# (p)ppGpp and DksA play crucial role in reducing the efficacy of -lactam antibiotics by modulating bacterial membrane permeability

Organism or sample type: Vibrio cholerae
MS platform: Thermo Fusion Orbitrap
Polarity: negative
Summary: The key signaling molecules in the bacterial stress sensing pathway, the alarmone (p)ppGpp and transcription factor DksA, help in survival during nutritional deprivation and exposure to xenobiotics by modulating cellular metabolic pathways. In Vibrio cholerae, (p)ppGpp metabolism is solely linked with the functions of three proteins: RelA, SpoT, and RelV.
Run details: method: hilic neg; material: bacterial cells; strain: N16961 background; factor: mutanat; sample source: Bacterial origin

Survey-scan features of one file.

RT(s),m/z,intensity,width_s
95,227.0050,7.0e3,21
95,382.8864,6.7e3,23
95,164.0352,4.4e3,18
97,259.8164,3.5e4,7
97,155.8655,3.3e4,9
97,119.9468,2.6e4,16
97,109.0406,1.0e4,34
97,688.3835,9.6e3,18
97,130.0872,8.4e3,44
97,114.9339,7.9e3,21
97,359.7161,7.5e3,11
97,158.9117,7.2e3,19
97,96.0089,7.0e3,27
97,234.0984,6.1e3,27
97,406.9494,5.9e3,16
97,285.7834,5.6e3,11
97,686.9734,5.5e3,19
97,261.1135,5.5e3,9
99,482.5595,5.1e4,9
99,480.5622,4.6e4,9
99,199.8050,4.6e4,9
99,153.8685,4.5e4,9
99,96.9696,4.0e4,21
99,318.7202,3.9e4,9
99,484.5566,3.7e4,9
99,410.6242,3.2e4,9
99,314.7259,3.1e4,9
99,404.6323,3.0e4,9
99,556.4922,2.8e4,11
99,240.7933,2.7e4,9
99,466.5853,2.7e4,7
99,392.6529,2.5e4,7
99,390.6555,2.3e4,7
99,464.5881,2.3e4,7
99,558.4894,2.3e4,12
99,540.5181,2.0e4,11
99,128.9990,1.9e4,11
99,98.9667,1.8e4,19
99,486.5542,1.8e4,9
99,478.5650,1.7e4,9
99,542.5157,1.5e4,7
99,320.7175,1.5e4,11
99,538.5208,1.5e4,9
99,117.9285,1.5e4,23
99,630.4252,1.4e4,11
99,632.4216,1.4e4,9
99,468.5828,1.4e4,9
99,176.0386,1.4e4,21
99,614.4509,1.3e4,9
99,138.0559,1.3e4,23
99,706.3544,1.3e4,11
99,690.3806,1.2e4,11
99,704.3574,1.2e4,12
99,544.5128,1.1e4,9
99,634.4197,1.1e4,9
99,300.7490,1.1e4,11
99,616.4479,1.0e4,11
99,560.4866,1.0e4,16
99,394.6501,9.8e3,7
99,692.3783,9.2e3,14
99,388.6582,8.8e3,7
99,160.9114,6.8e3,16
99,686.3868,6.5e3,7
99,552.4974,6.5e3,9
99,108.0215,6.3e3,28
99,168.9137,5.5e3,21
99,408.9466,5.3e3,21
99,161.0454,5.1e3,14
99,348.9254,4.8e3,19
99,136.9967,4.7e3,19
99,145.1132,4.5e3,14
100,135.8947,4.8e4,20
100,170.9968,4.6e4,16
100,336.6915,4.5e4,11
100,186.8284,3.4e4,11
100,241.1195,3.4e4,12
100,242.7903,2.8e4,9
100,208.0285,2.5e4,12
100,132.9000,2.4e4,18
100,262.7589,2.1e4,11
100,137.8917,2.1e4,20
100,554.4948,1.9e4,11
100,201.0405,1.8e4,12
100,168.8575,1.6e4,11
100,334.0561,1.6e4,11
100,244.7874,1.5e4,11
100,181.0506,1.4e4,53
100,166.8605,1.4e4,16
100,338.6888,1.3e4,12
100,155.9110,1.3e4,7
100,135.9709,1.2e4,28
100,158.8466,1.2e4,32
100,708.3520,1.1e4,14
100,717.4713,8.5e3,27
100,628.4276,8.3e3,11
100,227.1038,8.0e3,18
100,232.0827,6.8e3,9
100,780.2872,6.6e3,9
100,346.9283,5.7e3,25
102,332.0592,4.4e4,12
102,293.0548,4.2e4,18
102,229.0289,3.4e4,18
102,194.9058,3.1e4,7
102,222.9681,2.9e4,16
102,208.9346,2.8e4,16
102,115.9206,2.8e4,11
102,94.9807,2.7e4,25
102,277.0599,2.3e4,14
102,166.8365,2.1e4,11
102,164.8378,2.1e4,19
102,166.9837,1.9e4,30
102,690.5085,1.8e4,28
102,329.1527,1.6e4,83
102,736.4096,1.3e4,18
102,210.9317,1.2e4,11
102,275.1171,1.2e4,23
102,306.1592,1.2e4,23
102,113.0242,1.1e4,27
102,202.9605,1.0e4,12
102,160.8436,9.6e3,19
102,168.8320,9.4e3,20
102,289.9835,9.0e3,23
102,100.9334,8.7e3,16
102,173.0042,8.2e3,12
102,265.1326,8.0e3,18
102,244.9825,7.6e3,28
102,176.8433,7.2e3,14
102,248.9734,6.5e3,23
102,159.8450,6.5e3,9
102,182.0458,6.3e3,12
104,112.8969,4.6e4,55
104,128.8920,3.2e4,30
104,146.8666,3.1e4,28
104,345.0609,3.1e4,28
104,166.8348,2.8e4,16
104,114.8940,1.1e4,20
104,186.1135,8.2e3,12
104,138.9705,7.3e3,11
104,178.8430,6.8e3,18
104,279.0570,6.5e3,12
104,178.8404,5.3e3,11
106,158.9390,3.9e4,25
106,144.8696,3.2e4,23
106,87.0450,2.0e4,37
106,148.8637,1.2e4,28
106,347.0581,1.2e4,25
109,166.0509,4.2e4,16
109,986.9909,1.4e4,41
109,132.8862,1.1e4,23
109,169.0071,7.0e3,12
109,118.0008,6.5e3,18
111,184.0196,2.1e4,14
111,214.9085,1.4e4,44
111,987.6565,1.4e4,37
111,161.0091,1.3e4,34
111,218.9026,1.0e4,44
111,116.0037,9.1e3,52
111,146.9966,9.0e3,11
113,847.6455,1.0e4,16
113,168.0665,9.2e3,12
113,505.3012,8.1e3,16
113,988.3226,7.5e3,14
113,946.2542,7.0e3,12
115,842.9855,1.5e4,32
115,892.5071,9.8e3,7
115,146.0457,9.1e3,14
116,216.9055,1.9e4,46
116,163.9021,1.5e4,44
116,506.6331,1.2e4,20
116,950.9908,7.4e3,12
118,844.9831,2.0e4,41
118,841.7415,1.7e4,32
118,846.9790,1.2e4,41
118,390.2167,9.7e3,32
118,841.2425,9.2e3,30
118,699.6467,8.7e3,11
118,790.6480,8.1e3,27
118,474.4529,7.8e3,11
120,137.0355,3.9e4,39
120,749.0019,1.2e4,32
120,942.6817,1.1e4,11
120,277.1327,8.4e3,16
122,438.4850,2.0e4,27
122,945.3449,1.8e4,30
122,604.3319,1.8e4,27
122,846.3145,1.3e4,39
122,543.4929,1.2e4,32
122,844.2379,1.2e4,43
122,666.3085,1.0e4,16
122,408.6548,9.6e3,27
122,339.9477,9.2e3,21
123,478.2943,2.1e4,9
123,843.6514,1.8e4,32
123,300.0672,1.8e4,28
123,984.0091,1.5e4,27
123,961.6806,1.1e4,16
125,452.2785,4.0e4,12
125,640.9985,2.4e4,34
125,844.3171,1.6e4,41
125,623.9965,1.6e4,30
125,932.7599,1.6e4,30
125,554.6569,1.5e4,34
125,950.7430,1.3e4,27
125,925.0145,1.3e4,28
125,947.5088,1.1e4,25
125,229.1559,6.7e3,23
127,410.9849,2.5e4,30
127,842.7397,1.2e4,37
127,607.6599,1.1e4,25
127,889.5118,1.0e4,12
127,946.7576,1.0e4,27
127,597.4951,9.2e3,34
127,665.6429,8.8e3,16
129,408.9878,3.1e4,28
129,946.5094,2.8e4,30
129,435.4895,2.8e4,30
129,437.4864,2.7e4,28
129,843.2387,2.2e4,30
129,731.3342,2.0e4,32
129,553.9912,1.9e4,27
129,878.2584,1.9e4,20
129,891.0098,1.7e4,34
129,764.0071,1.4e4,34
129,784.0047,1.4e4,27
129,568.9959,1.2e4,30
129,948.7469,1.1e4,41
129,817.6761,1.1e4,28
129,730.5024,1.0e4,20
131,982.0115,3.4e4,34
131,660.6634,2.7e4,30
131,802.0056,2.6e4,25
131,872.0109,2.6e4,34
131,836.7584,2.2e4,21
131,804.0027,1.8e4,30
131,839.6713,1.8e4,30
131,930.2628,1.7e4,27
131,845.6483,1.7e4,39
131,478.6602,1.0e4,20
131,844.7368,9.2e3,16
131,864.0092,8.7e3,20
131,879.7563,8.4e3,11
132,658.6662,3.3e4,32
132,730.0029,3.0e4,30
132,801.3398,2.9e4,25
132,838.2565,2.1e4,18
132,110.9167,1.5e4,32
132,769.3327,1.5e4,30
132,304.9784,1.4e4,32
132,483.3201,1.4e4,30
132,839.7536,1.4e4,25
132,623.3308,1.1e4,28
132,786.0022,1.1e4,28
134,407.9893,5.0e4,32
134,979.3488,4.9e4,28
134,840.6695,4.2e4,25
134,411.9835,3.7e4,32
134,659.9976,3.7e4,30
134,978.6830,3.6e4,27
134,784.3376,3.5e4,28
134,250.9765,3.5e4,28
134,553.3255,3.4e4,25
134,834.6783,3.3e4,30
134,199.9703,3.3e4,28
134,677.6654,3.1e4,32
134,490.4897,2.8e4,32
134,481.9889,2.8e4,30
134,91.9665,2.7e4,27
134,551.3284,2.7e4,32
134,872.6763,2.6e4,30
134,445.9875,2.5e4,36
134,491.4883,2.4e4,30
134,698.6615,2.3e4,25
134,357.9816,2.2e4,30
134,276.4797,2.0e4,34
134,463.6554,2.0e4,36
134,587.9953,2.0e4,18
134,516.9913,2.0e4,28
134,515.3272,2.0e4,27
134,657.3350,1.9e4,32
134,513.9959,1.9e4,36
134,465.9849,1.8e4,25
134,305.9769,1.8e4,34
134,891.5092,1.8e4,25
134,606.3289,1.8e4,28
134,768.6667,1.8e4,30
134,732.6659,1.5e4,27
134,661.9948,1.4e4,28
134,700.9781,1.4e4,41
134,988.3231,1.4e4,12
134,943.7632,1.3e4,30
134,413.9805,1.3e4,27
134,728.0057,1.3e4,32
134,569.9946,1.3e4,21
134,674.3370,1.2e4,36
134,946.2595,1.2e4,14
134,941.5168,1.1e4,34
134,799.3426,1.0e4,30
134,908.6758,9.5e3,16
134,519.3214,9.1e3,16
134,380.4892,8.6e3,11
134,472.4558,7.8e3,23
136,981.3460,4.4e4,27
136,839.5043,4.2e4,28
136,783.0061,3.9e4,28
136,783.6722,3.6e4,30
136,835.5102,3.6e4,30
136,782.3403,3.2e4,23
136,676.3339,2.9e4,28
136,874.0081,2.7e4,32
136,978.0175,2.6e4,30
136,729.3371,2.4e4,28
136,642.3301,2.3e4,30
136,127.0162,2.2e4,11
136,444.6562,2.0e4,30
136,446.6532,1.9e4,27
136,426.9886,1.9e4,25
136,640.3328,1.8e4,36
136,588.6609,1.7e4,25
136,605.6631,1.7e4,28
136,983.3429,1.7e4,27
136,549.9969,1.6e4,21
136,604.9975,1.6e4,28
136,927.6772,1.6e4,28
136,748.3359,1.6e4,20
136,821.0045,1.5e4,16
136,679.6626,1.5e4,25
136,877.2594,1.5e4,18
136,702.3097,1.4e4,43
136,353.9875,1.4e4,30
136,656.6697,1.3e4,28
136,842.2401,1.2e4,30
136,621.9994,1.1e4,27
136,542.4944,1.1e4,14
136,835.7599,1.1e4,23
136,700.3122,1.0e4,37
136,505.9672,1.0e4,43
138,945.5107,4.4e4,28
138,785.0034,4.0e4,25
138,873.3421,3.2e4,28
138,942.0163,3.0e4,30
138,982.6771,2.9e4,16
138,641.6641,2.6e4,27
138,927.0111,2.3e4,32
138,768.0011,2.2e4,30
138,875.3388,2.2e4,23
138,944.6785,2.1e4,23
138,781.6751,1.9e4,28
138,550.6626,1.9e4,28
138,787.0005,1.9e4,30
138,800.0084,1.8e4,23
138,837.2584,1.7e4,34
138,479.3260,1.7e4,32
138,643.6614,1.6e4,34
138,821.6704,1.5e4,21
138,929.7640,1.5e4,30
138,747.6711,1.5e4,32
138,728.6717,1.5e4,27
138,492.4868,1.4e4,32
138,976.6855,1.4e4,32
138,876.0043,1.4e4,28
138,804.6681,1.4e4,21
138,835.6765,1.3e4,20
138,717.4718,1.3e4,23
138,428.9854,1.2e4,28
138,918.5108,1.1e4,30
138,840.3372,1.1e4,20
138,514.9943,1.1e4,28
138,365.2467,1.0e4,14
138,787.6661,9.0e3,25
138,505.3011,6.9e3,16
139,460.9926,4.9e4,32
139,96.9874,4.7e4,28
139,980.0143,4.5e4,27
139,331.4800,3.9e4,27
139,676.9997,3.8e4,27
139,480.6574,3.0e4,32
139,517.3241,2.9e4,27
139,692.0048,2.9e4,27
139,785.6693,2.8e4,27
139,500.9879,2.7e4,27
139,730.6685,2.4e4,30
139,732.0002,2.4e4,34
139,802.6711,2.4e4,32
139,300.9842,2.1e4,27
139,466.9837,2.0e4,30
139,381.4877,1.9e4,30
139,427.6541,1.9e4,30
139,642.9960,1.9e4,30
139,819.0079,1.8e4,30
139,930.7623,1.8e4,21
139,819.6734,1.8e4,32
139,443.9904,1.6e4,25
139,928.3427,1.6e4,28
139,409.3206,1.4e4,28
139,876.2614,1.4e4,23
139,943.2636,1.1e4,32
139,544.4914,1.1e4,23
139,622.6648,1.0e4,32
139,291.2098,9.5e3,14
139,750.3338,7.4e3,11
